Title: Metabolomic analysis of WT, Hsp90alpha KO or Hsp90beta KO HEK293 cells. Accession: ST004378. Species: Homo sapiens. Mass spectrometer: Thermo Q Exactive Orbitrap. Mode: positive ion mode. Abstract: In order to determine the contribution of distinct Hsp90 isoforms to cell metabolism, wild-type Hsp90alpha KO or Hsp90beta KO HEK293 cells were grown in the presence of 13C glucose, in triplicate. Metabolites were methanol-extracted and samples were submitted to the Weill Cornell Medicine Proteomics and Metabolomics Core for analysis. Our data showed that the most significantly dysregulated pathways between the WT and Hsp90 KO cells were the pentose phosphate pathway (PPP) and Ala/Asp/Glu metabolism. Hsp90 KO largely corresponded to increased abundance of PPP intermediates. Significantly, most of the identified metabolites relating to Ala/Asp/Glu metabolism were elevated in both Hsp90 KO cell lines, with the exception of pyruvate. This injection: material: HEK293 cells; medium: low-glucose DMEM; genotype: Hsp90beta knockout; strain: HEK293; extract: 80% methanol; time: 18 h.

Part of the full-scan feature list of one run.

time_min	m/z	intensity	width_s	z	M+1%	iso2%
7.59	269.024	3.1e4	24	-	-	-
7.59	113.107	3.1e4	33	-	-	-
7.59	288.203	2.9e4	10	-	-	-
7.61	206.040	2.8e5	13	1	7	-
7.61	203.102	6.7e4	14	-	-	-
7.61	371.056	4.9e4	10	-	-	-
7.61	282.119	3.9e4	16	-	-	-
7.61	276.025	3.7e4	24	-	-	-
7.63	206.113	6.6e4	11	-	-	-
7.63	289.040	5.4e4	17	-	-	-
7.63	168.065	4.3e4	34	-	-	-
7.63	186.076	2.8e4	37	-	-	-
7.65	352.011	5.0e4	17	-	-	-
7.65	251.981	4.0e4	25	-	-	-
7.65	190.061	3.0e4	15	-	-	-
7.65	408.197	2.8e4	17	-	-	-
7.67	188.054	2.5e5	14	-	-	-
7.67	343.044	3.7e4	14	-	-	-
7.67	384.071	3.3e4	15	-	-	-
7.67	327.067	3.3e4	17	-	-	-
7.67	134.081	3.2e4	14	-	-	-
7.70	166.072	3.1e5	20	1	7	8
7.70	158.165	3.1e4	59	-	-	-
7.70	102.131	2.9e4	33	-	-	-
7.72	105.074	3.2e4	57	-	-	-
7.76	160.133	7.3e4	13	-	-	-
7.76	292.992	6.5e4	14	-	-	-
7.78	148.097	2.9e5	20	1	8	-
7.78	128.953	2.3e5	17	-	-	-
7.78	135.003	1.6e5	17	-	-	-
7.78	203.139	1.1e5	15	-	-	-
7.78	144.102	1.0e5	15	-	-	-
7.78	252.015	8.6e4	17	-	-	-
7.78	138.013	7.3e4	17	-	-	-
7.78	262.981	7.3e4	19	-	-	-
7.78	239.048	4.5e4	15	-	-	-
7.78	238.987	4.3e4	15	-	-	-
7.78	180.978	3.9e4	25	-	-	-
7.80	255.025	4.3e4	14	-	-	-
7.80	100.039	3.8e4	48	-	-	-
7.80	277.014	3.3e4	13	-	-	-
7.82	222.005	3.9e5	25	1	9	-
7.82	236.038	9.9e4	15	-	-	-
7.82	144.927	2.8e4	14	-	-	-
7.84	224.128	1.2e5	15	1	11	-
7.84	179.994	5.0e4	23	-	-	-
7.84	164.930	4.3e4	25	-	-	-
7.87	187.108	2.9e5	15	1	11	-
7.87	225.029	8.8e4	19	-	-	-
7.89	217.118	1.3e5	18	1	13	-
7.89	320.039	4.7e4	9	-	-	-
7.89	216.123	3.5e4	20	-	-	-
7.89	184.003	3.3e4	19	-	-	-
7.91	263.085	1.1e5	9	-	-	-
7.91	118.081	8.8e4	10	-	-	-
7.91	240.109	7.8e4	16	-	-	-
7.91	192.024	7.7e4	11	-	-	-
7.91	377.096	3.5e4	5	-	-	-
7.91	244.053	2.8e4	6	-	-	-
7.91	157.061	2.8e4	10	-	-	-
7.93	279.062	1.9e5	10	-	-	-
7.93	228.098	1.4e5	10	-	-	-
7.93	262.091	1.1e5	16	-	-	-
7.93	336.120	1.0e5	7	1	28	-
7.93	138.055	3.6e4	7	-	-	-
7.93	295.036	3.4e4	6	-	-	-
7.93	282.037	3.1e4	5	-	-	-
7.93	202.043	2.8e4	6	-	-	-
7.93	601.333	2.8e4	29	-	-	-
7.95	162.050	2.9e5	10	1	6	-
7.95	241.103	2.1e5	11	1	10	12
7.95	119.080	1.1e5	5	-	-	-
7.95	194.117	8.4e4	275	-	-	-
7.95	333.133	7.4e4	9	-	-	-
7.95	117.067	7.4e4	7	-	-	-
7.95	317.155	6.5e4	7	-	-	-
7.95	374.213	6.0e4	7	-	-	-
7.95	396.195	3.5e4	5	-	-	-
7.95	279.112	3.4e4	6	-	-	-
7.95	320.143	3.4e4	6	-	-	-
7.95	299.095	3.3e4	6	-	-	-
7.95	416.161	2.8e4	5	-	-	-
7.95	216.054	2.7e4	9	-	-	-
7.97	314.138	2.3e5	9	1	33	-
7.97	257.080	2.3e5	10	1	14	-
7.97	334.105	8.5e4	9	-	-	-
7.97	394.180	7.3e4	7	-	-	-
7.97	410.157	6.3e4	7	-	-	-
7.97	238.086	5.0e4	9	-	-	-
7.97	309.137	3.9e4	36	-	-	-
7.97	390.191	3.7e4	7	-	-	-
7.97	102.124	2.8e4	38	-	-	-
7.99	118.082	2.3e5	15	-	-	-
7.99	388.175	9.5e4	9	-	-	-
7.99	175.119	7.8e4	62	-	-	-
7.99	258.039	5.4e4	7	-	-	-
7.99	353.099	5.3e4	9	-	-	-
7.99	296.145	5.0e4	9	-	-	-
7.99	153.066	4.3e4	50	-	-	-
7.99	118.093	4.2e4	9	-	-	-
